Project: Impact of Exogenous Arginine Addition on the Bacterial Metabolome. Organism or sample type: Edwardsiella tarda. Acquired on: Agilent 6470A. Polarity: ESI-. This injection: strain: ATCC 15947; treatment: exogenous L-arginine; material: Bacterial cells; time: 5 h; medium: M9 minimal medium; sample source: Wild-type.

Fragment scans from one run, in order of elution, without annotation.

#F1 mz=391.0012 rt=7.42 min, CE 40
<moz>219.100 219.141 224.832 266.986 286.992 302.986 330.983 335.746 350.990 370.993</moz>
<h>65 46 59 100 41 68 63 41 100 65</h>

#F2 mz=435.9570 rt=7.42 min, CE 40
<moz>78.958 110.984 167.011 220.900 267.197 267.232 268.236 269.212 311.973 435.955</moz>
<h>9 7 4 8 18 100 13 13 12 10</h>

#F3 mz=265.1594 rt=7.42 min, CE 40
<moz>78.957 79.956 94.979 96.959 112.983 159.080 178.990 216.988 217.940 244.982</moz>
<h>26 100 86 63 28 49 23 61 97 69</h>

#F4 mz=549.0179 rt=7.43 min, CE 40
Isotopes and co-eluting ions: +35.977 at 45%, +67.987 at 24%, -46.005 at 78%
<moz>131.149 176.048 176.825 297.702 400.988</moz>
<h>70 74 74 84 100</h>

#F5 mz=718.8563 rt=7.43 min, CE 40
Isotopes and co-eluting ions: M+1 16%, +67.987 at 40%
<moz>122.988 146.960 174.955 242.943 310.932 378.789 378.921 408.493</moz>
<h>10 23 100 23 20 10 29 9</h>

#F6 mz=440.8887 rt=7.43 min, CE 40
<moz>146.960 174.955 199.003 243.198 272.230 304.914 325.113 400.994</moz>
<h>99 74 22 31 30 100 25 26</h>

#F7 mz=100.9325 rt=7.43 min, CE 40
<moz>52.058 57.033 83.929 86.000 100.932</moz>
<h>1 1 1 5 100</h>

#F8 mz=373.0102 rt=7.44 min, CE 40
<moz>146.960 174.956 218.184 228.989 248.996 264.988 304.914 312.991 332.998 352.984</moz>
<h>25 29 100 16 16 12 28 15 14 24</h>

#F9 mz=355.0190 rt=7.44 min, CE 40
<moz>96.959 183.012 190.991 219.127 219.153 240.988 274.995 287.223 314.988 334.992</moz>
<h>26 33 22 29 100 24 26 22 47 29</h>

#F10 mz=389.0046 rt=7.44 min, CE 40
<moz>116.928 138.161 206.898 219.118 219.162 224.839 274.886 288.990 328.981 340.985</moz>
<h>65 48 68 83 68 45 100 47 51 51</h>

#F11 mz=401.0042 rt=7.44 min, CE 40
<moz>112.985 196.868 218.991 228.990 256.985 296.998 332.760 340.984 360.995 380.990</moz>
<h>38 23 100 22 19 22 26 34 27 23</h>

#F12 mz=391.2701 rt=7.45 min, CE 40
<moz>178.990 259.001 266.988 268.942 302.985 313.388 330.981 370.987</moz>
<h>31 30 100 60 41 31 40 64</h>

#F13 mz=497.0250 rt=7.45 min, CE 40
<moz>78.958 217.765 268.236 269.214 276.724 284.307 388.985 433.007 476.991 480.920</moz>
<h>72 100 40 59 37 39 55 42 49 42</h>

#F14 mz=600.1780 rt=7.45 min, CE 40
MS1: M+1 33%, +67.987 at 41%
<moz>78.958 112.984 199.170 217.756 295.263 296.267 396.214 464.204 464.286 532.277</moz>
<h>13 23 100 22 16 37 60 25 28 15</h>

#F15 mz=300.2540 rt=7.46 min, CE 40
<moz>78.958 136.931 164.926 187.941 219.868 231.931 240.988 252.988 280.983 300.254</moz>
<h>12 6 16 7 20 6 8 5 5 100</h>

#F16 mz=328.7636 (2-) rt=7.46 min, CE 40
<moz>78.918 80.916 90.932 115.920 128.034 146.922 192.928 219.063 219.090 328.764</moz>
<h>40 18 24 11 9 21 16 12 17 100</h>

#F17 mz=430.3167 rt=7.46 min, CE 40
<moz>78.958 158.977 218.885 225.031 247.000 261.180</moz>
<h>53 18 100 11 14 12</h>

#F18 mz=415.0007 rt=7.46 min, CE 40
<moz>218.872 221.906 224.840 278.914 314.987 326.987 334.989 366.984 374.993 394.983</moz>
<h>82 54 60 55 76 59 65 70 100 68</h>

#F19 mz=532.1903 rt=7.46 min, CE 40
<moz>78.958 110.984 199.170 218.195 267.233 295.265 296.267 396.215 464.206 464.284</moz>
<h>21 10 100 31 11 27 97 46 14 91</h>

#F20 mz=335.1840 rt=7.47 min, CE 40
<moz>100.932 115.919 130.943 178.993 266.985 267.196 289.178 294.980 314.989 335.183</moz>
<h>36 100 100 11 20 73 25 16 28 26</h>

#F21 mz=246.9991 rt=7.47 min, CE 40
<moz>110.974 116.927 150.953 172.885 178.948 178.992 198.998 206.986 226.993 247.001</moz>
<h>63 80 39 31 46 72 30 43 51 100</h>

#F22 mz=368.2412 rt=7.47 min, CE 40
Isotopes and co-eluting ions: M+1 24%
<moz>86.985 92.012 164.927 174.956 218.065 218.092 267.262 300.255 348.994 368.244</moz>
<h>5 5 20 9 38 24 6 100 8 29</h>

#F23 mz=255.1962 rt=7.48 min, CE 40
<moz>78.958 92.995 142.991 170.986 194.987 206.988 214.993 223.028 235.000 255.197</moz>
<h>9 14 7 9 16 11 25 8 18 100</h>

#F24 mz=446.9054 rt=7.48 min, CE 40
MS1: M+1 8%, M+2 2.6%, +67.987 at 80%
<moz>118.965 146.960 174.955 219.869 242.943 298.990 310.930</moz>
<h>3 44 100 13 39 3 5</h>

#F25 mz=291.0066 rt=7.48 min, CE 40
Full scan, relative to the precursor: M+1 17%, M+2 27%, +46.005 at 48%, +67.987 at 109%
<moz>112.984 166.992 186.998 204.989 207.004 218.792 222.999 230.988 250.994 270.979</moz>
<h>33 36 33 39 27 100 20 21 37 22</h>

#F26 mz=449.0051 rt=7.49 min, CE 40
<moz>74.023 78.958 152.994 268.102 268.943 281.213 281.248 340.981 408.981 428.981</moz>
<h>67 69 61 38 38 100 87 39 38 57</h>

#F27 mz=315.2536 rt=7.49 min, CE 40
<moz>91.021 110.974 112.984 150.953 178.947 220.881 220.906 266.987 294.981 315.253</moz>
<h>9 47 11 9 15 11 14 21 15 100</h>

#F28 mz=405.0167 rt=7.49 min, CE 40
<moz>200.881 218.766 218.792 240.988 268.870 269.210 281.000 344.990 364.987 384.992</moz>
<h>82 100 45 36 34 26 36 18 61 34</h>

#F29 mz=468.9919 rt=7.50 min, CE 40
<moz>54.937 112.984 358.198 408.994 428.987 448.994 468.994</moz>
<h>50 100 48 69 59 70 56</h>

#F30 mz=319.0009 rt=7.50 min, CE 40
<moz>112.984 114.989 116.994 136.894 214.993 218.985 220.026 220.053 278.983 298.992</moz>
<h>89 55 28 25 32 24 54 73 100 75</h>

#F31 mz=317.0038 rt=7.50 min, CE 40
<moz>112.985 180.972</moz>
<h>100 10</h>

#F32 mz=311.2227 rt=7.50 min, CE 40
<moz>75.008 118.965 146.960 174.955 197.118 221.057 242.944 311.222</moz>
<h>7 10 53 100 7 4 6 6</h>

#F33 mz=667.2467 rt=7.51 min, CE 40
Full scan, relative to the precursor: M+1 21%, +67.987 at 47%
<moz>110.983 112.984 167.010 220.212 220.238 295.264 436.658 463.282 499.076 531.274</moz>
<h>13 28 16 39 21 100 11 61 12 24</h>

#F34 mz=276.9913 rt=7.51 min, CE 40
<moz>99.924 192.988 205.159 209.003 216.989 228.988 233.155 236.997 256.985 276.991</moz>
<h>19 74 100 37 25 28 38 25 63 93</h>

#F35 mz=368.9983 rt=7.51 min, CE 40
<moz>136.931 164.927 174.955 216.989 232.915 280.985 300.255 301.258 328.981 348.990</moz>
<h>38 95 36 16 27 17 100 22 57 19</h>

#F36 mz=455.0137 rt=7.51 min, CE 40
<moz>51.984 68.900 112.984 114.989 227.201 290.989 414.989 434.984</moz>
<h>43 33 100 45 78 49 54 46</h>

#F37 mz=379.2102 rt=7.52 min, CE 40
<moz>75.008 118.965 146.960 174.955 242.943</moz>
<h>4 6 52 100 25</h>

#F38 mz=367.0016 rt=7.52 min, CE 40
<moz>81.930 94.924 96.959 139.925 178.992 240.989 306.982 326.987 346.997</moz>
<h>46 51 56 41 57 43 100 94 76</h>

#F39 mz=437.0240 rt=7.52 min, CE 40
<moz>78.958 110.984 164.926 167.011 171.101 218.765 218.792 251.201 268.235 269.212</moz>
<h>14 9 4 12 6 7 5 11 5 100</h>

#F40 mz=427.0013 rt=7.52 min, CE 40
<moz>78.958 86.984 112.984 152.995 199.170 218.745 218.791 222.961 224.825 386.992</moz>
<h>5 5 19 17 100 6 6 7 5 4</h>

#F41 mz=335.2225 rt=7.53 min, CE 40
<moz>100.932 115.919 130.943 198.930 218.883 266.986 267.196 294.982 314.988 335.223</moz>
<h>15 31 39 4 27 4 8 9 10 100</h>

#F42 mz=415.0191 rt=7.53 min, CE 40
<moz>59.931 78.958 98.075 115.919 161.929 170.142 219.198 374.997 394.996</moz>
<h>13 17 16 20 15 15 100 27 20</h>

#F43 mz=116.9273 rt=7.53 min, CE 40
<moz>99.925 100.925 116.928</moz>
<h>19 3 100</h>

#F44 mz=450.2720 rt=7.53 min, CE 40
<moz>100.039 153.125 218.190 218.217 253.217 284.224 301.823 450.268</moz>
<h>56 15 100 71 72 55 16 25</h>

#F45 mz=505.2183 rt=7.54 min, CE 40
<moz>78.958 164.927 174.956 218.136 218.162 253.217 267.233 269.212 340.983 437.229</moz>
<h>24 45 23 100 28 29 19 96 17 87</h>

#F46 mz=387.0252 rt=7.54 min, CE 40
<moz>112.985 136.893 216.989 220.781 220.799 240.988 286.997 326.987 346.997 366.985</moz>
<h>75 39 33 100 29 22 27 37 32 54</h>

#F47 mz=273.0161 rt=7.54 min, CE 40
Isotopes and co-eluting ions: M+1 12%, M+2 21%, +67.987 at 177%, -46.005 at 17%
<moz>116.994 149.000 169.006 185.000 204.989 212.998 229.160 232.984 241.851 252.988</moz>
<h>21 24 28 26 28 29 44 79 21 100</h>

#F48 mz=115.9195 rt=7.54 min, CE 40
<moz>99.925 100.924 115.920</moz>
<h>37 1 100</h>

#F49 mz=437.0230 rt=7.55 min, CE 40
<moz>78.958 110.984 155.107 164.927 167.011 171.102 185.021 251.202 268.236 269.212</moz>
<h>15 8 4 6 14 6 4 14 9 100</h>

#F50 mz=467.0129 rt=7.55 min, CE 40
<moz>92.927 219.191 257.075 269.213 270.213 296.268 302.984 406.997 426.995 447.008</moz>
<h>18 100 15 22 16 22 17 18 21 16</h>

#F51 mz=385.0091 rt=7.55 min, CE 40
<moz>112.984 180.972 248.960</moz>
<h>100 13 13</h>

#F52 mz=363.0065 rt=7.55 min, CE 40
<moz>114.987 122.959 130.982 158.978 218.221 218.246 226.966 302.988 322.991 342.992</moz>
<h>22 8 46 100 15 67 35 21 20 11</h>

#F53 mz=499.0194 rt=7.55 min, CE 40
<moz>84.995 158.978 218.190 218.231 224.816 224.838 226.966 378.979 431.013 451.460</moz>
<h>30 80 25 100 34 41 37 28 27 25</h>

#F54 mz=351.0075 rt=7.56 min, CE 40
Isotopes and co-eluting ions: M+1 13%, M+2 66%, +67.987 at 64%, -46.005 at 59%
<moz>60.975 132.005 178.991 226.996 246.999 290.985 302.987 310.990 331.000</moz>
<h>54 49 65 49 66 93 45 49 100</h>

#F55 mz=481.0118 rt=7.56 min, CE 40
<moz>78.958 187.903 219.216 219.242 253.218 283.229 285.245 290.989 440.991 461.002</moz>
<h>27 22 86 44 100 98 23 18 22 23</h>

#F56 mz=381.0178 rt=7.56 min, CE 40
<moz>78.958 105.875 152.995 174.956 198.121 204.989 229.119 320.996 340.985 360.991</moz>
<h>64 32 88 58 32 36 34 53 100 52</h>

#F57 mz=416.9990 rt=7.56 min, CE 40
<moz>94.119 102.956 115.918 122.847 162.211 218.163 218.189 241.185 252.991 356.992</moz>
<h>14 15 13 10 10 26 100 11 14 16</h>

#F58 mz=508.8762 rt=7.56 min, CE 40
<moz>59.013 78.958 140.011 174.955 196.037 218.174 251.202 269.213 304.914 311.223</moz>
<h>100 36 11 19 17 16 57 24 18 55</h>

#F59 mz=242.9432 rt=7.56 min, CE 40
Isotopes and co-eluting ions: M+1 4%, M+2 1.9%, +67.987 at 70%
<moz>118.965 146.960 174.955</moz>
<h>18 73 100</h>

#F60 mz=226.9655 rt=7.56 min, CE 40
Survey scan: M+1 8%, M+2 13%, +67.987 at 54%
<moz>70.997 86.993 102.988 114.988 130.983 142.992 158.977 162.998 186.999 206.987</moz>
<h>5 11 17 16 83 15 100 10 5 10</h>
